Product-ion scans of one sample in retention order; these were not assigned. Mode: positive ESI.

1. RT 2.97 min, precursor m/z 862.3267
strong (>30%): 600.904 601.858
medium (5-30%): 602.857 599.976 860.031
weak (<5%): 601.168 860.239 603.903

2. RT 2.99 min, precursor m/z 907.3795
strong (>30%): 889.008 492.870 644.922 626.963 890.016 645.967
medium (5-30%): 493.838 628.000 667.021 667.625 667.353 643.001 643.981 491.837 668.022 569.383 755.793 578.825 645.141 666.343 628.972 494.925

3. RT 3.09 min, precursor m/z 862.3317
strong (>30%): 600.839 601.875
medium (5-30%): 601.021 602.858 599.787 603.035
weak (<5%): 731.024 330.928 782.776 819.335 785.991 756.084 443.836 421.772 700.058 842.989 278.053 594.928 508.116 462.740 602.091 845.991

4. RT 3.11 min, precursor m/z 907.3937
strong (>30%): 645.943 600.886
medium (5-30%): 888.106 889.131 598.863 452.897 615.878 617.810 601.791 644.834 630.116 627.880 492.765 669.834 872.445 710.616 786.990 765.022 632.803 855.147 611.959 293.960

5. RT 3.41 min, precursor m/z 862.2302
strong (>30%): 747.095 593.678 422.834 529.897 407.741 554.865 459.960 462.897
medium (5-30%): 483.995 502.211 621.054 712.804 288.740 553.025 499.866 735.804 657.928 806.522 832.991 346.928 520.834 693.178

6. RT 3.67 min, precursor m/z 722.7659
strong (>30%): 576.260 414.129 577.328
medium (5-30%): 415.101 578.269 706.255 396.219 704.276 577.594 576.576
weak (<5%): 396.058 382.257 497.398 348.836 656.022 634.959 579.227 692.335 496.023 416.088 660.885 706.680

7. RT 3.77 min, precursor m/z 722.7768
strong (>30%): 576.257 414.131 577.284
medium (5-30%): 415.179 578.286 576.558
weak (<5%): 416.084 705.198 397.199 265.084 251.053 704.048 377.710 354.053 400.053 538.995 396.035 362.865 306.882 268.711 245.116 332.866

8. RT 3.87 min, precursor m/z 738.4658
strong (>30%): 720.366 721.328 693.361 692.358 275.082 397.102 206.122 396.125
medium (5-30%): 736.395 592.224 722.359 413.156 274.813 368.090 207.130 288.178 270.083 678.305 706.406 530.167 679.289 558.323

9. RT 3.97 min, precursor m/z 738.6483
strong (>30%): 720.384 676.256 721.394 691.374 693.302 722.381 206.160 692.362
medium (5-30%): 677.305 678.217 592.237 678.428 707.369 430.093 706.294 412.160 679.393 396.125 736.417 366.149 694.347 221.127

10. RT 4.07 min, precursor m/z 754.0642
strong (>30%): 444.081 720.332 606.238
medium (5-30%): 707.345 737.318 426.031 528.225 736.332 428.127 721.272 752.369 445.113 382.040 734.343 608.213 426.203 385.200 721.478 720.523 584.308 384.227 695.269

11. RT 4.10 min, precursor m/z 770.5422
strong (>30%): 736.319 752.321
medium (5-30%): 726.337 751.447 738.354 344.054 428.044 318.092 232.039 754.181 737.335 692.096 462.058 723.250 753.356 734.387 724.389 706.272 722.457 754.387 737.528 398.117

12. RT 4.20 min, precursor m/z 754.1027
strong (>30%): 736.353 398.080 737.350 574.296 720.401 609.226 708.302 430.144
medium (5-30%): 722.267 544.348 707.361 721.234 652.213 752.328 608.262 736.115 734.373 384.111 738.682 706.494 384.926 445.987

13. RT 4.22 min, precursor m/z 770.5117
strong (>30%): 736.320 752.410 737.354
medium (5-30%): 444.135 753.414 727.366 427.979 722.380 698.283 415.922 738.339 446.060 445.050 708.327 753.239 706.228 429.124 734.340 733.179 318.021 459.928 724.389

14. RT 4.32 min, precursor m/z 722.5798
strong (>30%): 704.369 576.246 705.297 706.386
medium (5-30%): 575.195 577.088 414.037 694.523 661.116 706.807 704.702 511.307 413.127 577.245 326.835 415.192 608.142 417.063 578.217 720.459 560.315 395.201

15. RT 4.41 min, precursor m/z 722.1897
strong (>30%): 576.266 414.110 577.262
medium (5-30%): 720.384 704.366 578.206 415.175 412.092
weak (<5%): 705.430 394.140 575.301 413.093 396.057 702.371 704.028 574.167 382.064 703.495 705.151 703.264 416.131 383.116

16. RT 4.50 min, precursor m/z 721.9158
strong (>30%): 576.265 720.367 414.120 577.248
medium (5-30%): 574.262 704.352 575.284 412.101 415.121 578.272 396.101
weak (<5%): 413.167 705.413 576.597 397.147 577.548 574.584 690.301 383.137 395.237 394.082 378.166

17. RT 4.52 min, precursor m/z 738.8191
strong (>30%): 720.299 396.115 592.246 721.359 594.249 722.337
medium (5-30%): 430.088 414.100 720.513 397.182 691.420 576.275 719.292 692.321 592.426 593.405 386.189 431.112 593.182 412.034 690.247 636.189

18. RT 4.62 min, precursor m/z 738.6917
strong (>30%): 720.373 721.370 382.134
medium (5-30%): 558.276 396.163 414.203 397.144 706.356 720.528 369.192 368.164 722.322 383.162 692.384 384.148 412.155 354.229 559.267 260.111 415.146 707.372 678.380

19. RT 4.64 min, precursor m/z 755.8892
strong (>30%): 736.432 738.380 737.377 739.377 430.166 722.335
medium (5-30%): 412.099 574.279 414.192 428.052 382.183 358.057 590.213 723.321 398.118 558.214 368.173 446.169 442.244 385.038 395.990 608.264

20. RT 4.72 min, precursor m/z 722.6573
strong (>30%): 576.289 414.164 577.243 720.424
medium (5-30%): 398.134 704.397 575.293 578.306 378.148 396.121 415.193 380.121 705.363 399.127 379.172 413.189
weak (<5%): 397.162 416.232 574.267 412.142 381.124 702.386

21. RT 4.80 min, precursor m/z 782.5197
strong (>30%): 722.360 720.364 721.363 397.145 723.362 382.116
medium (5-30%): 414.145 369.142 398.119 383.120 471.119 380.193 500.282 576.316 558.211 368.191 780.488 396.170 724.419 412.011 763.075 470.161

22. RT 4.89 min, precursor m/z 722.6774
strong (>30%): 704.391 705.367 398.153 576.298
medium (5-30%): 414.143 577.289 706.343 399.113 720.373
weak (<5%): 415.107 578.265 426.031 705.572 380.126 382.126 704.749 427.162 575.250 707.342 396.172 378.100 381.128

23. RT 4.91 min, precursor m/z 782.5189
strong (>30%): 396.111 722.417 397.166 723.302
medium (5-30%): 720.326 380.138 382.094 765.201 706.466 764.072 764.299 488.078 720.523 544.116 558.213 721.485 720.869 384.178 501.147 359.960 381.176 335.713

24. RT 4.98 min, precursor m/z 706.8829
strong (>30%): 560.315 561.263 398.192
medium (5-30%): 399.157 562.270
weak (<5%): 380.205 367.172 440.263

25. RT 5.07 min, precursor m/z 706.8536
strong (>30%): 560.251 561.292 398.182
medium (5-30%): 562.265 399.141
weak (<5%): 380.148 366.140 381.120 563.282 400.351

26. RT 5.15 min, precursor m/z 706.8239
strong (>30%): 560.312 561.228 398.169
medium (5-30%): 562.283 399.163 704.377 380.199
weak (<5%): 618.292 619.289 381.117 426.061 366.198 560.687 400.162 440.111 382.191

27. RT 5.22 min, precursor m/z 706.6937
strong (>30%): 560.279 561.268 398.167
medium (5-30%): 562.235 704.490 399.158
weak (<5%): 618.349 380.170 381.128 366.099 559.389 619.266 528.140 558.225 426.263

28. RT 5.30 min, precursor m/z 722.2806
strong (>30%): 704.371 560.307 586.276 705.348
medium (5-30%): 380.106 706.425 676.271 720.423 704.579 484.182 561.286 644.354 381.040 587.195 412.225 562.213 576.227 660.291 588.338
weak (<5%): 645.294 703.326 398.191

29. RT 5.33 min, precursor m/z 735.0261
strong (>30%): 688.421 685.013 689.415 560.241 561.319 704.367 398.168 716.148 455.974 718.300
medium (5-30%): 426.182 717.099 396.221 588.273 590.231 686.083 589.213 618.273 715.221 574.349 717.957 706.428

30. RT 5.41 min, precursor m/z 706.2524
strong (>30%): 560.297 561.271
medium (5-30%): 704.401 398.166 630.274 562.271
weak (<5%): 631.359 399.222 380.113 558.295 426.260 559.380 381.112 618.372 588.220 427.216 366.135 630.422 440.192 619.296 620.127

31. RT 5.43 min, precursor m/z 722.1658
strong (>30%): 720.417
medium (5-30%): 574.307 575.298 576.310 412.130 413.152 704.377
weak (<5%): 705.446 380.114 560.264 661.374 586.264 704.082 414.128 412.282 650.240 660.351 561.265 676.328 398.178 685.170 396.143

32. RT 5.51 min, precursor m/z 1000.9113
strong (>30%): 956.596 982.602 706.436 983.547 704.442 957.561
medium (5-30%): 380.150 707.419 938.599 958.539 984.514 705.408 560.261 854.504 561.303 998.555 954.602 398.189 910.609 939.607 381.178 426.210

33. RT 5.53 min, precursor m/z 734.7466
strong (>30%): 588.304 715.119 716.143 589.326 454.930
medium (5-30%): 453.955 398.129 380.140 717.173 455.894 688.404 515.991 689.374 301.895 590.317
weak (<5%): 706.260 624.986 702.335 300.909 456.930 704.352 677.679

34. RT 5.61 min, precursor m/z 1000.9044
strong (>30%): 982.565 706.415 956.593 704.413 707.432 380.164 983.575 705.432 957.614 998.574
medium (5-30%): 938.552 560.318 788.416 398.127 984.530 939.556 708.431 854.479 381.150 910.534 789.428 908.537

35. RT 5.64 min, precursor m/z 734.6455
strong (>30%): 715.023 717.080 589.400 715.277 588.342 588.129 716.104 455.921 454.959 515.926 625.063 457.998 574.116 611.053 453.936 700.086 491.464 420.887
medium (5-30%): 365.826 346.898 424.085 639.074

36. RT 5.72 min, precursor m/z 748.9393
strong (>30%): 730.060 471.951 731.205 602.181 469.981 657.897 732.245 689.343 467.941 483.053 602.467 499.928 380.043 588.431 730.359
medium (5-30%): 554.084 469.011 702.053 611.959 421.272 526.835 486.866

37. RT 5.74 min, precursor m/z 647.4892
strong (>30%): 629.268 603.177 630.248
medium (5-30%): 290.947 557.079 601.175 619.308 291.742 555.242 585.332 436.902 483.094 506.143 611.130 419.022 461.928 630.815 527.991 500.241 369.116 631.303 586.132

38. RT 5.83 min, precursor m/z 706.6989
strong (>30%): 560.259 561.233
medium (5-30%): 398.187 380.033 399.111 688.109 691.398 560.965 608.220 368.105 671.072 687.360 562.271 636.397 438.897
weak (<5%): 601.072 689.058 568.178 689.990 381.192 613.852 583.147

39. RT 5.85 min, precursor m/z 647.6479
strong (>30%): 603.267 629.281 630.271
medium (5-30%): 557.234 585.211 601.357 604.283 611.241 575.230 631.100 559.272 586.448 472.164 603.996 500.067 376.961 253.897 576.213 558.317 281.928 517.307 410.897

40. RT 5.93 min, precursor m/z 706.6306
strong (>30%): 560.285
medium (5-30%): 561.165 398.140 687.076 561.341 637.150 399.103 400.052 589.103 437.866 380.228 456.711 689.119
weak (<5%): 641.087 690.272 596.022 562.358 492.022 688.414 609.053 487.165 410.145

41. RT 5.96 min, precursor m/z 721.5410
strong (>30%): 380.158 703.299 659.054 703.082 704.363 654.397
medium (5-30%): 633.193 398.022 453.835 702.191 493.150 394.084 394.993 412.928 576.210 555.920 617.241 701.906 692.287 297.116 251.180 598.106

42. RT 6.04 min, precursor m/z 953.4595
strong (>30%): 288.860 526.981 625.007 643.075 580.979
medium (5-30%): 936.314 527.936 581.976 448.881 935.202 583.108 934.255 316.901 598.965 893.398 414.923 315.930 332.862 333.879 289.887 626.089 314.849

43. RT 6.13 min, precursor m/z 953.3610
strong (>30%): 288.904 527.022 580.990 625.072
medium (5-30%): 936.226 414.951 448.856 315.861 332.890 934.283 527.957 289.880 599.065 508.972 643.016 583.014 934.024 934.996 628.003 298.853 642.009 490.907

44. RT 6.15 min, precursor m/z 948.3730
strong (>30%): 283.909 931.278 640.020 930.160 929.056 669.098 591.178 569.054 928.193 324.849 434.987 342.865 912.152 546.960 629.272 443.754 927.426 893.294 516.031 586.212 711.460 452.928

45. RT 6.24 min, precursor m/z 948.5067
strong (>30%): 911.368 887.105 567.004 931.360 620.948 930.340 292.953 283.879 523.990 807.743 348.397 928.782 903.348 929.210 442.981 274.898 293.865 297.016 351.835 276.837 928.358 687.210

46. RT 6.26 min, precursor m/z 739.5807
strong (>30%): 721.299 424.899 720.302 692.392 253.097 720.480 298.053 478.839 701.116 708.464 412.080 722.385 413.741 593.179 393.681 723.459 371.928 429.941 697.159 490.959 291.897
medium (5-30%): 722.076

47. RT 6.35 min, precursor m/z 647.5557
strong (>30%): 603.259 629.287
medium (5-30%): 377.968 337.928 541.266 612.147 630.147 601.265 532.836 569.084 604.116 602.116 390.866 586.151 585.334 601.022 276.991 270.803 605.147 441.053 605.372 467.210

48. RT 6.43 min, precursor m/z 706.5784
strong (>30%): 560.200 561.261
medium (5-30%): 687.177 689.167 338.947 560.453 403.866 543.037 398.177 615.272 423.866 398.969 508.863 440.084 274.904 630.022 690.054 402.178 400.274 288.803 239.928 523.147

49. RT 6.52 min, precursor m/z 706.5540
strong (>30%): 560.270 561.250 670.336 688.073 399.177
medium (5-30%): 398.040 672.116 230.922 687.192 366.336 571.805 398.277 412.124 427.959 339.928 562.262 542.929 413.897 657.022 514.116 670.898 689.167

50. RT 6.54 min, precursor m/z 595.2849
strong (>30%): 577.001 334.872 533.163 300.907 256.985 551.017 272.938
medium (5-30%): 515.053 316.874 531.051 552.023 578.062 575.929 335.885 459.835 578.229 575.147 281.272 579.277 533.866 438.021 226.990

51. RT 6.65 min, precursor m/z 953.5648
strong (>30%): 414.875 288.854 936.221 581.002 935.560 934.346
medium (5-30%): 625.960 535.964 641.057 908.836 870.898 497.009 289.951 448.898 449.835 317.040 627.007 918.170 315.685 452.862 606.960 526.936

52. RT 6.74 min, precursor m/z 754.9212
strong (>30%): 388.933 355.959 737.227 735.256 709.334 501.022 529.116 414.039 389.923 730.929 685.022 431.240 620.138 342.116 378.959 418.928 437.022 466.803 409.053 454.023 245.085 693.110

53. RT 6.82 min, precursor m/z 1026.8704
strong (>30%): 706.400 707.372
medium (5-30%): 966.599 967.503 708.369 954.563 894.491 895.590
weak (<5%): 968.562 380.107 955.517 896.572 398.126 1009.588 381.170 956.624 1008.268 1008.537 610.870 595.114 611.232 990.407

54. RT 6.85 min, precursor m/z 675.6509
strong (>30%): 631.299 657.286 632.273
medium (5-30%): 658.293 613.260 585.288 629.419 647.349 633.310 586.286 603.336 640.238 659.259 528.244
weak (<5%): 639.253 614.185 529.161 611.340 500.205 648.365 534.245 587.225

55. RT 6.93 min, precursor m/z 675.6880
strong (>30%): 631.303 657.297
medium (5-30%): 632.276 585.265 658.283 613.135 647.347 586.289 630.298 629.252 639.174
weak (<5%): 659.263 603.217 648.339 556.256 604.288 614.324 640.247 528.149 608.163 656.059 633.395

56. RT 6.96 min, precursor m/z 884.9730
strong (>30%): 720.065 453.942 721.160 469.914 866.246 837.374
medium (5-30%): 867.303 486.912 836.252 467.961 429.166 722.203 868.477 719.220 555.904 437.890 512.866 865.236 720.227 471.048 837.995 468.854

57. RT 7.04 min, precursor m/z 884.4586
strong (>30%): 469.932 836.141 470.926 835.209 720.079 453.940 838.287 437.904 471.958
medium (5-30%): 720.287 819.127 837.238 674.213 587.087 468.057 435.911 454.876 869.158 867.168 854.166 421.869 866.200

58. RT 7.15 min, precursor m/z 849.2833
strong (>30%): 435.944 830.934 738.193 437.015 831.267
medium (5-30%): 691.053 766.064 327.834 528.834 786.281 681.397 766.278 416.022 374.897 804.086 576.084 556.303 432.977 467.116 769.237 664.366 846.322

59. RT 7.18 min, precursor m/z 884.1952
strong (>30%): 467.139 468.079 429.132 867.241 865.098 866.222
medium (5-30%): 802.391 591.094 353.962 864.266 865.255 468.990 803.335 763.183 481.885 420.806 616.482 422.837 430.105 302.991 324.865 381.022

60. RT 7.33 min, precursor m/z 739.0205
strong (>30%): 429.060 591.265 411.077
medium (5-30%): 592.257 430.092 593.273 721.236 720.709 377.054 720.163 703.309 282.178 384.713 719.090 722.240 557.124 430.845 559.224 704.237 234.866 393.143 492.923

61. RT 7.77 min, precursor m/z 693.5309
strong (>30%): 505.075 523.111 675.304 524.100 506.052
medium (5-30%): 676.347 657.236 658.291 246.992 657.534 507.024 477.866 282.915
weak (<5%): 674.838 504.522 231.941 437.990 283.959 489.104 680.553 674.460 552.709

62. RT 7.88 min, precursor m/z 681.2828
strong (>30%): 342.928 300.951 621.058 662.411 663.162
medium (5-30%): 493.069 663.355 360.914 395.084 610.040 322.897 387.094 638.330 531.960 290.961 287.834 664.118 367.048 580.303 561.897 665.182 619.990

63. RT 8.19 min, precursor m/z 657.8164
strong (>30%): 641.304 231.949 639.373 640.200 511.228 512.189 398.067 531.169 214.052
medium (5-30%): 426.152 532.119 301.112 274.991 465.085 375.155 513.987 409.147 630.263 312.093 399.141 399.991 357.055

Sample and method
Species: Fungi
Instrument: amaZon X
Preparation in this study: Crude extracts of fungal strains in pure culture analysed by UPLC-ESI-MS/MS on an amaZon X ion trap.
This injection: setting: root endosphere isolate; method: UPLC-ESI-MS/MS, amaZon X; material: crude extract of pure fungal culture
Project: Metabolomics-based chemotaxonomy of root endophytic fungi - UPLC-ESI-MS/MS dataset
